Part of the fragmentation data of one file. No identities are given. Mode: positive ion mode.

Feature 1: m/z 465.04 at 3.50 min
peaks = [(266.2560,95),(301.8989,114),(305.2075,70),(317.1323,118),(318.2378,104),(334.2725,144),(335.3540,82),(351.1548,70),(357.7104,335),(371.2866,76),(390.4567,83),(404.3082,139),(405.1753,82),(410.4006,109),(428.2083,199),(431.4847,299),(435.6693,89),(436.7625,75),(446.1562,787),(447.3965,479),(448.3560,150),(449.5485,181),(452.0036,86),(453.6821,160),(455.1054,999),(456.1530,950),(457.3721,96),(457.9909,365)]

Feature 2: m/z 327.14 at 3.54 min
peaks = [(156.0945,102),(157.1056,87),(195.1909,91),(211.2494,162),(213.2710,74),(226.1268,175),(229.2495,578),(236.1900,92),(237.2009,80),(238.1559,86),(254.1595,65),(266.2398,95),(269.7488,57),(280.1962,182),(281.1876,121),(282.2349,284),(283.1690,109),(284.2364,66),(290.2158,89),(304.1211,81),(308.1265,999),(309.0979,466),(310.1237,130),(317.0691,162),(317.8531,376),(318.9329,67),(320.1563,155),(320.8386,104)]

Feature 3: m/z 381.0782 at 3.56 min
peaks = [(140.1466,174),(156.0381,118),(202.0092,763),(203.1364,294),(239.1602,293),(250.1438,200),(251.1400,186),(254.9800,111),(262.0247,128),(292.2054,228),(293.2647,214),(294.2533,256),(308.8251,111),(315.7130,118),(321.6621,142),(336.1139,110),(338.3035,153),(352.0087,133),(354.9705,113),(360.4105,185),(364.2049,999),(365.3219,671),(366.3191,250),(368.1356,146),(373.0234,970),(374.0304,653),(374.9057,384),(376.0778,122)]

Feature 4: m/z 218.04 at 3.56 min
peaks = [(84.0491,37),(113.1532,156),(118.0757,49),(127.0807,40),(130.1244,50),(144.0727,54),(154.1942,77),(157.1177,465),(158.1730,238),(171.1062,67),(173.1154,73),(174.0738,46),(175.1879,337),(182.1009,72),(187.1873,49),(189.0085,30),(199.1725,360),(200.1394,999),(201.2269,197),(211.2383,31)]

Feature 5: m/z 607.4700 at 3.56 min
peaks = [(264.0483,249),(354.3011,159),(418.3115,165),(435.1622,999),(435.9792,566),(437.2284,164),(444.3385,181),(459.3248,279),(460.2642,294),(469.4337,149),(477.2461,172),(478.2210,144),(489.2176,131),(490.2546,132),(491.2172,133),(517.4407,169),(533.1251,190),(533.9655,133),(562.1893,176),(563.1750,270),(564.6273,132),(570.3582,185),(571.3392,178),(588.3463,618),(589.3274,819),(590.3482,485),(594.8085,164),(597.7836,426)]

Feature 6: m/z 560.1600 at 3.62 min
peaks = [(260.2959,149),(300.2084,190),(397.3571,146),(398.3089,149),(403.4943,110),(413.3304,243),(414.2049,122),(427.4897,106),(428.4271,119),(430.2812,105),(431.3683,159),(439.0968,208),(444.5059,174),(446.4283,113),(460.3216,129),(468.8571,123),(494.8181,101),(499.6605,330),(515.0773,223),(516.2388,183),(523.3965,188),(524.5458,162),(529.3333,112),(541.2653,999),(542.2116,612),(543.2103,309),(550.1769,304),(551.1569,299)]

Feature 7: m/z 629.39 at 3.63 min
peaks = [(467.2154,130),(468.1630,61),(481.3729,62),(497.3073,55),(499.5439,59),(509.2346,60),(513.3249,68),(540.4118,69),(554.3155,60),(557.2169,68),(569.2136,236),(570.1896,90),(579.1378,165),(584.3235,121),(585.3495,103),(586.3291,118),(599.3417,60),(602.3340,62),(607.8205,102),(610.2786,358),(611.3857,260),(612.3689,229),(613.5585,117),(616.4578,322),(618.4962,251),(619.2799,153),(622.0345,999),(622.7670,69)]

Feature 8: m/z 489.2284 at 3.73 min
peaks = [(326.2104,118),(341.1677,163),(352.9036,111),(357.1248,147),(360.1872,141),(368.3033,118),(371.2851,178),(374.1472,166),(375.2115,109),(396.1486,106),(399.1231,173),(414.2831,154),(415.1508,139),(416.3651,128),(422.4964,113),(428.2834,124),(430.8348,112),(432.0594,169),(444.2169,164),(452.3940,124),(465.8785,141),(466.7000,213),(470.3600,999),(471.3071,698),(472.1884,314),(479.2111,790),(480.1199,761),(481.0945,132)]

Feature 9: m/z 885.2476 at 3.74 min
peaks = [(498.4998,91),(671.3217,111),(681.1752,103),(723.2442,102),(737.3622,155),(738.3639,184),(754.4137,156),(755.3782,97),(756.3601,112),(757.3621,84),(764.4978,82),(768.4364,118),(770.5482,140),(811.3459,106),(823.5540,103),(837.6812,102),(839.4915,149),(840.4218,164),(841.4498,206),(848.2886,97),(852.8336,125),(854.2246,122),(865.5193,438),(866.4076,708),(867.4353,999),(868.6151,225),(869.5029,88),(874.6754,154)]

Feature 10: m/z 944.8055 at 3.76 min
peaks = [(600.9198,166),(649.3513,155),(796.3134,204),(797.3085,217),(798.3651,185),(827.5948,146),(828.5533,187),(854.2905,178),(870.7040,226),(872.1642,138),(882.3652,140),(884.3585,149),(885.3986,191),(890.4340,165),(899.6077,178),(900.4266,301),(901.4625,219),(907.4541,176),(908.4004,159),(910.0962,182),(913.4852,280),(914.2434,139),(925.3822,825),(926.4506,999),(927.4109,932),(928.4202,295),(934.3427,244),(935.3348,162)]

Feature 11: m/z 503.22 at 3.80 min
peaks = [(338.2934,95),(339.3338,103),(340.3359,114),(341.2488,96),(355.1511,174),(356.2039,220),(357.3002,104),(365.3135,102),(371.2682,270),(374.2462,148),(383.2155,102),(385.3685,185),(387.3629,101),(412.3059,134),(413.3201,169),(444.5107,101),(445.3038,97),(446.0634,162),(458.2996,146),(459.3748,157),(466.1668,169),(480.8027,104),(484.2663,999),(485.2538,841),(486.2996,264),(490.7574,114),(493.2760,698),(494.0740,769)]

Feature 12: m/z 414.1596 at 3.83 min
peaks = [(216.2540,85),(234.0539,131),(252.1469,68),(301.2818,62),(324.1642,36),(325.3169,33),(353.1322,51),(360.1731,33),(369.2062,33),(378.2484,78),(395.4032,124),(396.2400,999),(397.4319,46),(398.0717,63),(404.1388,70),(405.0824,96),(405.9283,44)]

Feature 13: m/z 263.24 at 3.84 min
peaks = [(118.0765,999),(173.1585,53),(175.1458,101),(244.1341,47),(245.1748,35)]

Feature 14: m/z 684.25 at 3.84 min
peaks = [(498.3406,76),(536.1986,188),(537.2518,171),(552.2423,73),(554.4760,83),(555.5076,130),(556.4493,74),(568.2146,211),(570.4186,88),(593.1769,98),(601.3042,100),(609.5315,76),(610.2640,97),(621.3866,83),(623.1852,99),(624.1514,95),(633.6398,84),(638.1925,82),(639.3829,221),(640.2465,108),(641.2657,134),(648.3843,112),(649.2141,100),(662.8972,80),(665.3173,994),(666.3676,999),(667.2779,350),(674.3066,230)]

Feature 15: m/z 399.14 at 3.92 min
peaks = [(250.1074,999),(251.2379,32),(264.0343,37),(265.2101,120),(286.3188,47),(298.1199,455),(308.1508,33),(309.2449,44),(353.4063,36),(354.3247,61),(380.1831,83),(381.1590,102),(382.0949,138),(389.1707,86),(390.1045,128),(390.9926,36)]

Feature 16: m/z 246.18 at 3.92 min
peaks = [(112.1218,59),(129.1665,141),(146.1899,253),(157.0686,187),(158.1728,65),(172.1409,61),(199.1659,999),(200.1930,226),(227.1283,34),(228.2009,81),(229.1967,662),(230.2878,31)]

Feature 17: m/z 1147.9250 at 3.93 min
peaks = [(842.4329,407),(896.0276,383),(957.6554,341),(984.8096,472),(1014.6747,623),(1046.0487,376),(1061.0646,434),(1080.9785,355),(1082.9307,340),(1087.4854,368),(1101.8629,421),(1103.0576,430),(1104.2958,614),(1106.6532,554),(1107.3362,400),(1112.8948,466),(1117.0765,362),(1118.5836,647),(1119.3928,353),(1120.2832,361),(1123.0490,494),(1123.6641,383),(1126.2522,999),(1127.1302,644),(1129.0615,952),(1130.2375,742),(1131.2637,819),(1132.5928,461)]

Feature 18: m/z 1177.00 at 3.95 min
peaks = [(509.3297,109),(527.2408,110),(671.3716,259),(689.3811,374),(690.3403,83),(833.3262,317),(834.3247,88),(851.3535,610),(852.3853,135),(953.2334,104),(968.2216,138),(995.4056,459),(996.4414,172),(1013.4196,999),(1014.4543,455),(1015.4207,166),(1055.3380,123),(1056.1351,86),(1081.2343,88),(1097.3385,174),(1115.3030,887),(1116.3514,529),(1117.2717,106),(1130.3777,102),(1157.1482,231),(1158.5537,266),(1160.2053,172),(1162.6663,121)]

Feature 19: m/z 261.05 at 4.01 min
peaks = [(129.1233,123),(143.1435,55),(147.0978,62),(170.1740,48),(171.1513,62),(172.1212,41),(173.0602,205),(189.1331,56),(214.0932,66),(215.0926,61),(217.2095,36),(242.1665,999),(243.1587,481),(244.2738,174),(254.7998,55)]

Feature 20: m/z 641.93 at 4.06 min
peaks = [(456.2317,140),(472.3601,139),(480.0487,101),(494.2434,145),(495.1496,131),(510.2558,122),(512.3840,194),(513.4025,204),(521.2415,100),(523.2869,119),(525.3440,124),(526.3330,137),(527.3749,181),(528.2831,141),(529.5705,118),(551.5603,321),(553.2053,106),(567.8677,162),(569.5165,100),(581.3314,249),(597.3745,213),(611.1766,172),(622.3067,259),(623.3075,999),(624.2779,642),(625.1572,315),(631.7942,196),(632.6223,190)]

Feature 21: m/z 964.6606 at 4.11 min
peaks = [(360.2088,546),(378.2350,274),(396.2620,999),(800.5863,112),(816.0453,139),(817.1233,155),(835.2133,85),(836.5663,111),(846.3605,92),(849.1718,98),(859.2416,96),(888.8040,124),(918.1193,94),(919.2596,144),(920.3792,98),(921.4563,197),(928.3492,105),(930.3735,79),(931.4628,80),(933.4032,267),(941.6907,127),(943.4319,139),(944.6119,226),(945.6747,415),(946.7192,394),(947.6123,440),(948.4342,115),(949.7798,222)]

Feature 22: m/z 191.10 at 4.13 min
peaks = [(120.0400,31),(122.9359,396),(127.1540,124),(130.1142,43),(131.1307,63),(144.1326,65),(161.0853,31),(170.0933,34),(172.1571,340),(173.0734,999),(174.1016,758),(175.1174,140),(178.8707,64),(182.1384,509)]

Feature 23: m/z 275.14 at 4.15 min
peaks = [(156.1467,987),(157.0955,949),(158.1859,127),(174.1464,83),(175.1570,88),(184.0750,184),(185.1382,139),(186.1850,999),(187.1667,35),(202.0878,33),(204.1202,74),(214.2081,52),(215.1712,65),(228.1893,247),(229.1605,109),(230.1786,99),(231.1842,67),(238.0267,65),(239.2188,58),(244.1345,40),(246.3043,35),(256.0475,865),(257.0996,296),(258.1764,172),(259.2639,75),(266.3091,41),(268.1581,35),(268.9650,110)]

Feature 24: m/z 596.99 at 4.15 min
peaks = [(396.2679,127),(405.2708,120),(425.3772,151),(426.2173,161),(434.1300,308),(435.1539,130),(450.2031,182),(467.3431,120),(468.3499,173),(481.1853,188),(483.2292,124),(506.3138,362),(507.2750,218),(515.2717,255),(516.1647,221),(522.2831,151),(524.1295,165),(536.1890,250),(538.5923,277),(552.0776,177),(553.0562,160),(566.0153,160),(578.3608,999),(579.3280,656),(580.2175,389),(586.8378,206),(587.4966,281),(588.5523,209)]

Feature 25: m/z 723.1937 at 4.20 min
peaks = [(381.1156,219),(382.1416,430),(383.2208,248),(577.4406,193),(578.3276,174),(593.1801,163),(595.3205,111),(596.3751,180),(601.8474,156),(605.2543,147),(609.5102,183),(610.4971,114),(636.3315,126),(651.5576,138),(665.2563,142),(679.4760,105),(680.4415,259),(681.3394,311),(689.1622,219),(690.4264,102),(694.3751,143),(705.7023,115),(706.3940,521),(707.2811,999),(708.3112,574),(709.2345,121),(715.1718,118),(716.0995,106)]

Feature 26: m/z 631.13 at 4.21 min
peaks = [(451.1350,144),(468.5400,177),(483.1769,189),(484.3311,205),(499.3501,261),(502.3065,193),(515.3309,155),(517.3265,224),(541.3916,224),(548.0770,132),(570.1517,323),(571.2365,159),(573.2388,218),(578.3766,121),(586.4418,312),(587.4469,141),(588.3480,150),(594.2278,152),(595.4005,180),(600.3105,150),(608.1450,239),(612.2815,999),(613.3353,937),(614.2969,306),(615.3081,169),(620.7912,225),(621.5774,232),(622.2272,142)]

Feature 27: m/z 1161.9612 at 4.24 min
peaks = [(868.2328,300),(877.8291,204),(962.2483,288),(1004.0365,232),(1009.3861,209),(1010.4032,405),(1020.1157,262),(1044.9872,274),(1048.2629,294),(1055.6073,234),(1072.0524,208),(1083.3267,215),(1088.5071,537),(1090.2692,258),(1112.2950,329),(1113.8441,233),(1116.8959,306),(1118.8489,448),(1128.3513,252),(1128.9762,236),(1135.3885,198),(1137.2385,366),(1141.7897,373),(1142.4229,679),(1143.6974,999),(1144.8389,494),(1145.8311,597),(1147.8268,204)]

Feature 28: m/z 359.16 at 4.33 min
peaks = [(129.1174,123),(196.9028,132),(211.2373,115),(213.0141,197),(226.2655,117),(227.1242,150),(230.1190,88),(244.1041,124),(245.0733,268),(246.0508,139),(268.1376,161),(269.3317,125),(287.1296,100),(292.2059,134),(298.1669,144),(302.0132,116),(313.2737,201),(314.1306,140),(315.3547,133),(316.2488,96),(323.0304,105),(327.9011,106),(329.0062,115),(336.9145,205),(340.1924,519),(341.2105,999),(342.2161,400),(343.6811,91)]

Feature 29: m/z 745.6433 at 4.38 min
peaks = [(582.3688,70),(583.3272,86),(597.4249,72),(598.3129,153),(599.3644,89),(615.4435,65),(616.4808,145),(617.4456,96),(624.7439,61),(629.3734,135),(630.5048,98),(631.4960,85),(670.5109,54),(671.4889,66),(682.3409,58),(684.4626,76),(699.0773,59),(700.3499,193),(701.3785,231),(702.3837,101),(708.3826,93),(709.4253,82),(714.3759,63),(715.2930,79),(723.0017,70),(726.3317,477),(727.6505,999),(735.7458,110)]

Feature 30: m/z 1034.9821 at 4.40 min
peaks = [(626.4390,178),(645.3126,165),(680.4889,216),(710.5493,225),(848.9377,147),(850.7723,173),(863.1287,165),(879.0695,234),(887.4988,192),(919.6027,181),(936.3223,166),(937.4875,189),(960.2418,307),(962.1467,167),(968.7720,187),(972.7844,191),(979.7742,165),(989.4210,479),(990.4412,260),(991.5385,290),(997.6682,155),(998.6425,152),(1004.7158,412),(1015.4911,309),(1016.4705,901),(1017.4760,999),(1018.7533,474),(1019.6400,392)]

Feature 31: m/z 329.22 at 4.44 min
peaks = [(166.1268,125),(181.0320,122),(197.1292,143),(201.0178,83),(211.1852,129),(229.1782,188),(230.1928,93),(238.1247,167),(239.0715,78),(240.2459,99),(257.0813,72),(268.1621,129),(271.1015,79),(279.8834,79),(282.0294,132),(283.1131,160),(284.0786,201),(285.1085,82),(298.0143,109),(300.2831,72),(306.3755,77),(310.1587,999),(311.1451,403),(312.2995,147),(319.2203,297),(319.9716,283),(321.0599,106),(322.3749,318)]

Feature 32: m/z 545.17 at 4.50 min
peaks = [(365.2792,443),(382.2469,206),(397.1812,140),(398.1982,257),(399.1745,227),(413.3232,164),(414.3310,160),(415.1609,140),(416.3556,290),(417.4461,162),(427.1904,138),(430.5194,149),(447.3221,138),(456.0710,161),(480.4237,141),(484.1152,177),(484.9851,219),(500.3111,217),(501.2682,137),(509.4361,138),(522.0732,150),(525.7667,157),(526.3859,736),(527.3481,999),(528.2777,433),(534.9994,549),(536.0894,417),(537.0778,181)]

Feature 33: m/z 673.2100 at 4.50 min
peaks = [(348.1711,107),(488.1842,130),(509.2323,91),(510.3749,330),(511.3629,100),(525.0533,217),(526.1982,121),(540.7206,129),(541.5339,135),(543.3606,114),(544.3302,261),(545.3268,92),(557.3671,277),(558.4714,91),(583.2448,127),(598.5362,102),(612.1528,181),(627.7097,140),(628.7024,214),(636.3412,105),(637.2158,150),(642.5090,92),(653.7789,143),(654.4220,999),(655.3991,637),(656.3434,384),(663.1996,205),(663.9371,100)]

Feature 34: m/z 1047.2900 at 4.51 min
peaks = [(761.9905,286),(768.7217,310),(801.5687,539),(802.4148,331),(803.4377,365),(899.1462,328),(932.2969,453),(961.0477,447),(966.0948,451),(972.5514,859),(974.6193,315),(1001.5392,430),(1002.7013,944),(1003.5784,717),(1010.8652,398),(1011.6904,291),(1014.3419,401),(1016.8401,899),(1019.8785,317),(1022.5740,523),(1025.8750,529),(1027.9951,788),(1028.9436,999),(1029.6094,950),(1030.4281,690),(1031.2959,289),(1032.1582,340),(1033.0690,320)]

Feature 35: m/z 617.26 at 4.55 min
peaks = [(469.3983,125),(470.4063,171),(485.4248,165),(486.4074,101),(488.2690,184),(497.2424,112),(499.2100,88),(501.3510,173),(502.3877,166),(503.2896,128),(504.4059,95),(527.2977,126),(543.2935,100),(550.7755,93),(552.5930,97),(557.2545,190),(558.5831,148),(572.5428,260),(573.3778,89),(580.3945,95),(585.9269,155),(593.9883,118),(595.0043,129),(598.3409,999),(599.3633,699),(600.3545,300),(607.1710,381),(607.9860,270)]

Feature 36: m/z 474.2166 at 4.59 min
peaks = [(245.2980,133),(311.1156,138),(326.2196,130),(327.3472,172),(342.0928,113),(345.1941,189),(359.1245,159),(360.1010,265),(383.1059,159),(384.0916,217),(400.1149,123),(407.4900,116),(413.4499,109),(414.3327,114),(415.0107,141),(416.2351,167),(417.1097,184),(427.1947,110),(428.8555,203),(438.2834,120),(443.2138,129),(451.1576,128),(455.3116,999),(456.1895,913),(457.2634,265),(464.3112,480),(465.0701,623),(465.9601,109)]

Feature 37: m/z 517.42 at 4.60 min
peaks = [(345.3604,641),(354.2694,327),(355.0698,177),(369.1956,145),(370.2290,244),(371.1779,149),(386.4127,148),(388.3910,333),(396.1966,136),(399.3605,265),(403.1587,176),(404.1289,152),(405.2399,145),(426.2527,363),(435.0559,252),(436.0872,180),(443.0969,285),(472.2277,152),(473.2988,189),(474.3076,168),(480.4126,139),(481.4952,231),(498.3029,851),(499.2894,999),(500.3350,396),(507.2594,466),(507.9949,502),(509.1280,136)]

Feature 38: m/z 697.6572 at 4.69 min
peaks = [(354.1569,237),(527.2899,953),(528.3679,210),(534.2169,156),(535.1587,153),(549.3929,235),(550.1906,489),(565.2428,185),(567.2681,215),(568.3248,213),(569.3282,195),(576.2473,267),(581.3272,194),(583.4479,310),(607.1503,148),(622.6833,176),(634.4672,137),(636.0912,349),(637.1378,200),(639.2198,225),(652.2507,295),(653.3706,233),(660.3507,191),(667.5846,157),(678.3191,999),(679.3687,923),(680.3554,470),(687.7617,241)]

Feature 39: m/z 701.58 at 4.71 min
peaks = [(358.1656,104),(553.2974,113),(554.2402,178),(555.3414,88),(568.4321,223),(569.3517,121),(571.3591,105),(572.4949,187),(573.3726,133),(581.2988,104),(585.3832,112),(586.4569,155),(600.7600,84),(627.4125,85),(638.3073,87),(639.3169,86),(640.3834,105),(656.3662,229),(657.3428,124),(658.3784,99),(665.5134,90),(666.4714,117),(682.3340,821),(683.3609,999),(684.3318,541),(685.2590,174),(691.6184,188),(692.5496,164)]

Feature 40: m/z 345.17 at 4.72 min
peaks = [(118.0614,80),(129.1644,104),(196.9338,142),(213.1696,105),(214.0934,78),(228.2444,85),(229.2330,82),(245.1619,122),(246.2084,89),(254.0877,104),(255.0779,162),(256.1025,119),(263.2969,113),(264.2774,318),(284.2328,98),(285.2399,121),(288.0289,109),(300.1239,99),(301.2381,102),(315.3749,132),(326.2884,608),(327.2983,583),(328.3784,179),(335.1470,376),(336.0145,999),(336.8942,158),(338.2974,104),(339.0671,82)]

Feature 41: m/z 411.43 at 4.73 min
peaks = [(194.2409,49),(195.2317,58),(212.2242,413),(241.1751,113),(245.0861,84),(245.9656,166),(264.0299,119),(291.0893,493),(292.0875,65),(293.2130,53),(294.2697,109),(304.9935,120),(321.2021,156),(322.2523,92),(323.1904,70),(351.0683,999),(352.1476,97),(354.0762,54),(365.2083,79),(366.0851,60),(367.1335,56),(368.2334,119),(392.3171,283),(393.3600,280),(394.2610,239),(401.3140,142),(402.0119,248),(402.9945,167)]

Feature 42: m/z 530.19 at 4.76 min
peaks = [(347.2719,114),(348.2967,182),(349.1770,252),(365.2442,165),(366.3838,185),(367.2730,373),(368.3184,115),(383.1807,109),(398.2444,120),(401.2511,97),(402.2133,98),(408.6572,155),(409.3501,257),(410.2943,232),(415.2122,141),(416.0620,114),(467.3023,94),(468.3953,105),(469.2206,593),(470.2225,138),(485.4048,109),(493.4075,98),(511.2965,999),(512.3059,563),(513.3102,235),(520.1641,389),(521.0222,335),(522.1171,123)]

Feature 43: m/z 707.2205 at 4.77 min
peaks = [(365.1490,999),(366.1654,958),(367.2497,58),(527.0365,61),(536.3635,56),(561.2998,141),(562.2656,93),(563.3431,55),(576.6349,73),(579.4434,84),(580.3741,64),(581.4058,56),(588.4247,76),(594.3247,68),(595.2969,54),(636.4703,55),(647.2516,58),(663.5827,67),(664.3829,94),(665.3716,73),(672.4069,124),(689.2986,158),(690.3365,502),(691.3517,353),(692.2765,142),(693.2115,66),(698.7914,117),(700.0922,121)]

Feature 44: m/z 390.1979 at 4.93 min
peaks = [(127.1395,76),(172.1611,292),(190.1514,510),(239.9293,63),(256.2040,103),(258.3182,75),(259.3110,72),(272.1800,57),(299.2308,71),(300.2066,137),(301.2954,155),(319.2527,427),(328.2101,97),(329.1955,99),(330.2407,75),(337.2899,56),(344.4106,66),(345.1886,159),(353.2517,75),(354.2260,98),(355.2316,200),(371.3522,516),(372.2605,999),(373.2568,140),(380.1734,201),(381.0821,335),(381.9492,95),(383.3885,60)]

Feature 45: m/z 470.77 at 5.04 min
peaks = [(305.2220,95),(323.2317,96),(339.2165,181),(342.1506,96),(350.1208,262),(357.2624,94),(380.0594,158),(397.1343,97),(410.0006,218),(426.1501,123),(427.3301,97),(434.3674,171),(435.3386,96),(439.5261,97),(440.5278,105),(441.3720,98),(448.1606,161),(448.9706,133),(451.7911,272),(452.4485,617),(453.3929,421),(454.3103,192),(455.0475,222),(458.1309,152),(460.6895,392),(461.6914,999),(462.3977,555),(463.9673,873)]

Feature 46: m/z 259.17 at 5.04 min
peaks = [(155.0576,33),(158.1666,43),(168.0904,34),(169.1758,63),(170.0351,51),(171.1109,77),(178.0562,33),(188.2183,57),(191.0666,31),(195.1609,74),(197.2333,78),(198.1564,57),(199.1749,137),(201.2082,43),(211.1513,31),(213.1418,138),(214.2283,310),(215.2030,111),(222.2072,273),(223.2678,143),(231.2544,36),(240.0552,834),(241.1421,999),(242.1293,310),(243.1804,58),(250.1023,287),(250.8320,59),(253.0316,248)]

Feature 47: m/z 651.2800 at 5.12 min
peaks = [(368.1463,136),(488.1870,122),(503.1822,200),(513.6580,122),(518.2668,149),(520.4597,124),(521.4517,242),(522.4240,209),(523.5663,128),(535.5043,145),(536.5189,202),(537.3498,250),(538.4947,135),(586.3665,132),(590.4196,197),(591.3098,167),(592.0835,142),(606.2236,327),(607.1521,273),(608.3298,121),(614.3975,187),(620.4570,176),(627.9985,188),(632.4160,999),(633.3271,843),(634.3639,533),(641.2500,346),(642.1282,167)]

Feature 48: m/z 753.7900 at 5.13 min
peaks = [(550.3141,111),(591.2627,123),(605.6584,202),(606.4730,156),(607.2782,151),(622.3749,113),(624.4703,197),(625.4421,181),(636.4038,109),(637.4089,149),(638.4643,140),(639.3826,133),(640.4219,134),(663.2969,115),(664.3705,111),(679.0575,116),(691.5549,122),(707.6782,114),(708.4315,230),(709.2677,188),(710.2164,174),(716.2371,113),(717.3446,157),(718.2990,109),(734.5548,780),(735.4521,999),(736.3660,647),(743.7422,135)]

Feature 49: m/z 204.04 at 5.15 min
peaks = [(70.0086,106),(74.0515,54),(82.0676,47),(86.1215,109),(101.0459,66),(114.1117,70),(118.1523,112),(130.1636,250),(132.0337,225),(136.0871,519),(142.1717,59),(143.0922,230),(145.1483,37),(148.1256,255),(156.9732,171),(158.1881,711),(165.1363,62),(167.1853,57),(168.9908,57),(169.8765,47),(172.1142,140),(180.8573,48),(183.2244,795),(185.0392,999),(186.1226,978),(191.8420,481),(192.8431,264)]

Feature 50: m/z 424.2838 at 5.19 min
peaks = [(237.2433,452),(265.2448,103),(266.2510,242),(277.0928,142),(292.2171,96),(306.1879,88),(309.9691,199),(334.2220,206),(335.1772,419),(336.1452,116),(339.2813,223),(351.1350,112),(364.1494,100),(365.2234,515),(366.2961,157),(367.1459,258),(378.2273,169),(379.2682,168),(381.3192,159),(387.2943,239),(388.2710,93),(393.4514,96),(405.2678,999),(406.2433,567),(407.1256,295),(414.4892,692),(415.2715,309),(416.0479,312)]

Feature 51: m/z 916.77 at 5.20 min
peaks = [(573.1301,69),(574.1414,69),(645.4808,999),(646.4889,439),(647.3634,85),(673.4456,550),(674.4454,221),(689.3932,46),(753.2405,46),(754.5193,40),(768.2571,60),(769.2721,68),(789.6084,39),(796.0161,41),(801.4592,57),(842.2805,67),(843.3313,40),(855.4933,54),(857.3988,51),(871.5103,60),(872.4729,86),(873.4332,42),(881.4395,68),(885.2378,43),(897.4059,186),(898.5051,279),(899.4773,159),(900.4086,68)]

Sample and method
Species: Bacillus
Mass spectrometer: LTQ FT
Study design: Bacterial colonies of many Bacillus and Pseudomonas strains were analysed by nanoDESI MS/MS to build a molecular network of their metabolites. The design compares strains across two genera without treatments.
Method: nanoDESI LTQ FT
Material: bacterial colony
Data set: MS/MS networking guided analysis of molecule and gene cluster families - Figure 1
